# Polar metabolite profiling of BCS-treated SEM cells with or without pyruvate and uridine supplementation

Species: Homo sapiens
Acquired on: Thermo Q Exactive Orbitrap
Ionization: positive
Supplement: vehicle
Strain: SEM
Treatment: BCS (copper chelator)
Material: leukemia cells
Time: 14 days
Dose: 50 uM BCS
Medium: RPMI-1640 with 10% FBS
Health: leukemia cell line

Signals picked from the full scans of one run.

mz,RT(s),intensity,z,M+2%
429.998,430,8.3e4,-,-
188.055,430,6.8e4,-,-
601.331,430,6.1e4,-,-
806.933,430,5.8e4,-,-
253.129,430,5.7e4,-,-
220.117,430,4.6e4,-,-
261.143,431,5.4e5,-,-
189.086,431,4.8e5,1,-
139.050,431,4.0e5,-,-
653.099,431,3.5e5,1,-
776.958,431,3.4e5,1,24
158.044,431,2.9e5,-,-
754.975,431,2.7e5,1,-
164.091,431,2.5e5,-,-
258.107,431,2.3e5,-,-
84.044,431,2.2e5,-,-
280.089,431,1.7e5,-,-
176.037,431,1.7e5,-,-
162.076,431,1.4e5,-,-
228.097,431,1.3e5,-,-
486.061,431,1.3e5,-,-
256.092,431,1.3e5,-,-
267.108,431,1.2e5,-,-
245.076,431,1.1e5,-,-
413.006,431,1.1e5,-,-
184.060,431,8.8e4,-,-
198.087,431,8.3e4,-,-
168.076,431,8.2e4,-,-
377.164,431,7.3e4,-,-
371.190,431,7.0e4,-,-
173.092,431,7.0e4,-,-
227.102,431,6.9e4,-,-
259.092,431,6.6e4,-,-
325.062,431,6.6e4,-,-
149.070,431,5.4e4,-,-
784.950,431,4.7e4,-,-
308.096,431,3.7e4,-,-
190.107,433,5.3e5,1,17
275.087,433,4.7e5,1,-
303.080,433,3.5e5,-,-
203.102,433,2.8e5,-,-
217.117,433,2.6e5,-,-
559.994,433,2.5e5,1,43
157.060,433,2.1e5,-,-
319.018,433,2.0e5,1,-
205.081,433,1.8e5,-,-
222.097,433,1.8e5,-,-
348.992,433,1.7e5,-,-
172.060,433,1.4e5,-,-
217.081,433,1.4e5,-,-
230.113,433,1.1e5,-,-
244.081,433,1.1e5,-,-
167.081,433,1.1e5,-,-
144.065,433,1.0e5,-,-
141.065,433,9.3e4,-,-
234.096,433,8.9e4,-,-
258.096,433,8.8e4,-,-
283.078,433,8.8e4,-,-
201.086,433,8.6e4,-,-
146.027,433,7.9e4,-,-
174.076,433,7.9e4,-,-
76.088,433,7.5e4,-,-
129.065,433,7.3e4,-,-
299.083,433,7.1e4,-,-
159.112,433,6.2e4,-,-
196.096,433,5.5e4,-,-
156.065,433,4.8e4,-,-
410.025,433,4.1e4,-,-
186.112,433,4.0e4,-,-
244.128,433,3.8e4,-,-
538.003,434,4.6e5,1,10
187.107,434,3.0e5,-,-
207.062,434,3.0e5,-,-
320.076,434,2.8e5,-,-
123.096,434,2.8e5,-,-
346.052,434,2.1e5,-,-
128.034,434,1.8e5,-,-
324.038,434,1.7e5,-,-
542.959,434,1.4e5,-,-
640.030,434,1.4e5,-,-
127.050,434,1.1e5,-,-
176.992,434,1.0e5,-,-
146.081,434,6.0e4,-,-
389.110,434,5.3e4,-,-
160.023,434,5.0e4,-,-
154.049,434,5.0e4,-,-
125.107,434,4.6e4,-,-
155.010,435,3.5e5,-,-
122.078,435,1.1e5,-,-
126.055,435,6.3e4,-,-
304.065,435,5.4e4,-,-
211.096,435,4.9e4,-,-
96.044,435,4.9e4,-,-
178.107,435,4.9e4,-,-
257.149,435,4.7e4,-,-
162.112,435,4.2e4,-,-
160.133,437,5.7e5,-,-
247.092,437,4.6e5,-,-
156.072,437,3.8e5,-,-
165.087,437,3.8e5,-,-
270.073,437,3.5e5,-,-
116.036,437,3.4e5,-,-
231.097,437,3.4e5,-,-
139.119,437,2.1e5,-,-
204.122,437,1.9e5,-,-
442.097,437,1.6e5,-,-
166.070,437,1.4e5,-,-
636.035,437,1.3e5,-,-
213.087,437,1.1e5,-,-
101.107,437,1.1e5,-,-
202.180,437,1.0e5,-,-
202.071,437,8.8e4,-,-
176.128,437,7.9e4,-,-
322.075,437,6.6e4,-,-
203.061,437,6.2e4,-,-
232.081,437,6.1e4,-,-
277.135,437,5.8e4,-,-
438.376,437,4.2e4,-,-
95.060,437,3.8e4,-,-
116.103,438,3.4e5,-,-
83.060,438,2.4e5,-,-
142.122,438,7.7e4,-,-
307.112,438,6.3e4,-,-
89.079,438,5.9e4,-,-
283.174,438,5.8e4,-,-
299.117,438,5.6e4,-,-
400.240,438,4.9e4,-,-
421.319,438,4.7e4,-,-
141.091,438,4.6e4,-,-
326.252,438,4.4e4,-,-
179.063,438,4.4e4,-,-
288.202,438,4.3e4,-,-
294.053,440,3.0e5,-,-
174.997,440,2.5e5,-,-
176.091,440,2.0e5,-,-
354.200,440,1.1e5,-,-
451.004,440,1.1e5,-,-
147.091,440,9.2e4,-,-
164.074,440,9.0e4,-,-
155.045,440,8.4e4,-,-
280.161,440,8.1e4,-,-
310.174,440,7.2e4,-,-
318.988,440,5.9e4,-,-
81.044,440,5.7e4,-,-
424.088,440,5.0e4,-,-
272.185,440,4.9e4,-,-
327.076,440,4.9e4,-,-
174.148,440,4.9e4,-,-
152.047,441,4.9e5,-,-
327.156,441,3.5e5,-,-
481.112,441,2.0e5,-,-
366.049,441,1.8e5,-,-
501.388,441,1.8e5,1,-
136.112,441,1.4e5,-,-
231.133,441,1.3e5,-,-
152.016,441,1.0e5,-,-
452.319,441,9.8e4,-,-
155.106,441,8.7e4,-,-
610.177,441,7.7e4,-,-
178.158,441,7.3e4,-,-
164.143,441,7.0e4,-,-
396.964,441,6.9e4,-,-
160.034,441,6.9e4,-,-
400.252,441,6.7e4,-,-
308.278,441,6.1e4,-,-
424.102,441,5.8e4,-,-
207.123,441,5.6e4,-,-
281.138,441,5.5e4,-,-
314.145,441,4.9e4,-,-
328.108,441,4.6e4,-,-
235.153,441,4.5e4,-,-
294.205,441,3.9e4,-,-
137.096,441,3.8e4,-,-
170.026,441,3.8e4,-,-
186.148,441,3.7e4,-,-
264.078,443,4.2e5,-,-
296.130,443,3.1e5,1,-
157.097,443,1.9e5,-,-
121.087,443,1.9e5,-,-
219.018,443,1.5e5,-,-
244.093,443,1.2e5,-,-
228.086,443,1.2e5,-,-
506.345,443,7.8e4,-,-
221.016,443,7.7e4,-,-
151.111,443,7.0e4,-,-
499.065,443,6.2e4,-,-
180.101,443,5.7e4,-,-
312.113,443,5.5e4,-,-
445.380,443,4.9e4,-,-
498.279,443,4.7e4,-,-
252.188,443,4.6e4,-,-
169.122,443,4.5e4,-,-
277.199,443,4.4e4,-,-
230.139,443,4.4e4,-,-
185.164,443,4.3e4,-,-
261.241,443,4.2e4,-,-
758.210,443,4.0e4,-,-
109.101,443,3.8e4,-,-
384.151,444,4.9e5,1,-
116.104,444,4.2e5,-,-
116.077,444,2.7e5,-,-
146.117,444,1.7e5,-,-
122.080,444,1.6e5,-,-
150.127,444,1.4e5,-,-
157.169,444,1.2e5,-,-
237.169,444,1.2e5,-,-
256.175,444,9.4e4,-,-
333.170,444,8.1e4,-,-
191.127,444,7.7e4,-,-
122.120,444,7.4e4,-,-
194.102,444,7.1e4,-,-
358.366,444,6.6e4,-,-
359.252,444,6.6e4,-,-
228.231,444,6.2e4,-,-
71.085,444,5.7e4,-,-
87.104,444,5.4e4,-,-
304.247,444,5.3e4,-,-
71.073,444,5.2e4,-,-
133.086,444,4.9e4,-,-
71.084,444,4.8e4,-,-
286.060,444,4.4e4,-,-
252.996,444,3.9e4,-,-
136.021,446,2.0e5,-,-
117.076,446,2.0e5,-,-
158.092,446,2.0e5,-,-
778.508,446,1.1e5,1,-
100.075,446,9.0e4,-,-
309.039,446,6.3e4,-,-
246.096,446,5.7e4,-,-
267.195,446,5.2e4,-,-
283.131,446,5.2e4,-,-
252.008,446,4.5e4,-,-
461.205,446,4.3e4,-,-
280.135,447,2.3e5,-,-
144.138,447,1.5e5,-,-
116.080,447,1.5e5,-,-
117.077,447,1.1e5,-,-
168.123,447,9.7e4,-,-
265.080,447,8.5e4,-,-
367.047,447,7.9e4,-,-
185.117,447,7.3e4,-,-
197.044,447,7.1e4,-,-
79.021,447,7.0e4,-,-
388.252,447,5.5e4,-,-
168.065,447,5.2e4,-,-
237.195,447,4.7e4,-,-
208.169,447,4.6e4,-,-
343.257,447,4.3e4,-,-
127.075,449,9.0e4,-,-
188.128,449,5.1e4,-,-
389.029,449,4.7e4,-,-
241.154,450,5.4e5,1,-
203.138,450,2.6e5,-,-
321.127,450,1.2e5,-,-
308.132,450,1.2e5,-,-
323.106,450,7.1e4,-,-
456.160,450,6.7e4,-,-
175.090,450,6.1e4,-,-
343.293,450,5.5e4,-,-
315.121,450,3.9e4,-,-
115.039,452,1.3e5,-,-
255.008,452,7.1e4,-,-
182.070,452,6.1e4,-,-
537.165,452,4.9e4,-,-
234.982,452,4.2e4,-,-
174.112,452,4.0e4,-,-
285.057,453,4.4e5,-,-
301.030,453,8.9e4,-,-
440.102,453,6.3e4,-,-
444.147,455,5.3e5,1,-
192.115,455,1.5e5,-,-
182.072,455,1.3e5,-,-
182.087,455,9.6e4,-,-
290.268,455,8.7e4,-,-
98.077,455,8.6e4,-,-
137.059,455,7.1e4,-,-
150.076,455,5.8e4,-,-
261.060,455,5.7e4,-,-
303.080,455,5.5e4,-,-
270.102,455,5.1e4,-,-
126.072,455,5.0e4,-,-
141.138,455,4.1e4,-,-
482.403,455,3.8e4,-,-
147.044,456,5.5e5,1,-
173.081,456,4.4e5,-,-
144.096,456,3.5e5,-,-
189.123,456,2.8e5,-,-
389.117,456,2.3e5,1,-
129.091,456,1.4e5,-,-
91.054,456,1.0e5,-,-
183.078,456,8.9e4,-,-
319.062,456,8.3e4,-,-
143.081,456,6.3e4,-,-
233.134,456,5.2e4,-,-
129.138,456,5.0e4,-,-
121.064,456,4.9e4,-,-
266.087,456,4.7e4,-,-
127.061,456,4.6e4,-,-
77.038,456,4.4e4,-,-
95.049,456,4.0e4,-,-
220.081,456,3.8e4,-,-
192.117,458,1.7e5,-,-
192.101,458,1.6e5,-,-
194.112,458,1.4e5,-,-
130.122,458,1.3e5,-,-
123.040,458,1.2e5,-,-
160.096,458,1.1e5,-,-
118.065,458,1.1e5,-,-
155.070,458,9.9e4,-,-
145.086,458,9.6e4,-,-
201.050,458,9.6e4,-,-
191.111,458,7.8e4,-,-
236.997,458,6.7e4,-,-
192.120,458,6.6e4,-,-
202.071,458,6.0e4,-,-
431.381,458,5.9e4,-,-
430.237,458,5.1e4,-,-
235.168,458,5.0e4,-,-
192.122,458,4.7e4,-,-
221.112,458,4.3e4,-,-
190.101,458,4.0e4,-,-
230.138,458,3.8e4,-,-
122.081,459,3.9e5,-,-
399.143,459,2.9e5,-,-
124.087,459,2.0e5,-,-
189.086,459,1.3e5,-,-
250.999,459,7.8e4,-,-
575.126,459,7.2e4,-,-
129.064,459,6.9e4,-,-
262.091,459,6.1e4,-,-
192.096,459,6.1e4,-,-
114.072,459,6.0e4,-,-
171.076,459,5.8e4,-,-
808.138,459,5.4e4,-,-
230.065,459,5.2e4,-,-
115.094,459,5.1e4,-,-
115.075,459,4.8e4,-,-
97.991,459,4.0e4,-,-
123.116,459,3.7e4,-,-
256.092,461,3.4e5,-,-
786.156,461,2.5e5,1,-
177.159,461,1.5e5,-,-
391.126,461,7.5e4,-,-
344.205,461,4.0e4,-,-
152.128,461,3.8e4,-,-
128.070,462,5.9e5,1,-
229.154,462,1.9e5,-,-
146.081,462,1.4e5,-,-
188.091,462,1.0e5,-,-
257.026,462,8.9e4,-,-
219.097,462,7.4e4,-,-
788.607,462,6.1e4,-,-
382.132,462,5.4e4,-,-
304.148,462,4.7e4,-,-
170.081,466,9.7e4,-,-
359.011,466,7.4e4,-,-
186.112,466,3.9e4,-,-
131.162,469,9.0e4,-,-
103.039,469,3.8e4,-,-
247.092,470,2.2e5,-,-
249.107,470,1.6e5,-,-
252.107,470,1.4e5,-,-
231.097,470,1.1e5,-,-
224.058,470,6.9e4,-,-
430.088,470,6.7e4,-,-
139.119,470,5.0e4,-,-
161.092,470,5.0e4,-,-
164.066,472,9.2e4,-,-
247.057,472,7.0e4,-,-
230.113,472,6.4e4,-,-
343.231,472,5.3e4,-,-
440.941,472,5.3e4,-,-
139.018,472,5.0e4,-,-
280.101,472,4.8e4,-,-
196.126,472,4.4e4,-,-
143.154,472,4.2e4,-,-
116.107,473,4.3e4,-,-
261.143,473,4.0e4,-,-
89.034,475,3.4e5,-,-
327.101,475,1.0e5,1,-
162.105,475,9.9e4,-,-
162.106,475,9.0e4,-,-
162.119,475,8.3e4,-,-
277.101,475,7.8e4,-,-
162.118,475,5.6e4,-,-
597.968,475,5.5e4,-,-
170.128,476,3.3e5,-,-
274.103,476,2.0e5,-,-
235.128,476,5.6e4,-,-
261.120,476,5.2e4,-,-
272.185,476,4.0e4,-,-
160.133,478,3.9e5,1,-
296.071,478,5.1e4,-,-
277.088,479,4.9e5,1,-
336.022,479,2.9e5,-,-
275.073,479,7.9e4,-,-
162.997,479,5.4e4,-,-
293.062,479,5.2e4,-,-
195.037,479,4.1e4,-,-
144.102,481,2.1e5,-,-
